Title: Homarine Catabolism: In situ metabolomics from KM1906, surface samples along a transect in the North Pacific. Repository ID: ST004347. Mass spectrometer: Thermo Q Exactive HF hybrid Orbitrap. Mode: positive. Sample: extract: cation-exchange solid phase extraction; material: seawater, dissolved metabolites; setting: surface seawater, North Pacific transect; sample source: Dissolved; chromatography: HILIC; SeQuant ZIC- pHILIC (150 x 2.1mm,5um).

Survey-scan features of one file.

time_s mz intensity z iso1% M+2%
500 143.082 7.6e4 - - -
500 204.066 3.1e4 - - -
500 181.123 2.1e4 - - -
501 335.986 3.4e4 - - -
501 167.922 2.9e4 - - -
501 142.080 2.8e4 - - -
501 185.092 2.7e4 - - -
501 169.069 2.3e4 - - -
501 207.049 2.0e4 - - -
502 222.113 1.0e5 1 16 -
502 206.045 5.6e4 - - -
502 191.111 5.2e4 - - -
502 134.081 4.2e4 - - -
502 165.924 2.9e4 - - -
502 284.056 1.9e4 - - -
502 175.108 1.8e4 - - -
502 165.049 1.8e4 - - -
502 337.983 5.1e4 - - -
502 211.108 2.7e4 - - -
502 149.971 2.2e4 - - -
502 343.154 1.7e4 - - -
503 258.118 5.0e4 - - -
503 128.144 1.7e4 - - -
504 100.113 1.3e5 - - -
504 114.055 2.4e4 - - -
504 105.068 2.0e4 - - -
504 110.061 2.0e4 - - -
504 216.107 1.7e4 - - -
505 107.050 3.1e4 - - -
505 335.978 2.5e4 - - -
505 384.359 2.3e4 - - -
505 155.107 1.9e4 - - -
505 252.144 1.8e4 - - -
505 196.061 1.8e4 - - -
505 229.061 1.7e4 - - -
506 164.046 1.4e5 - - -
506 149.035 5.1e4 - - -
506 189.066 3.8e4 - - -
506 228.144 2.9e4 - - -
506 353.936 2.8e4 - - -
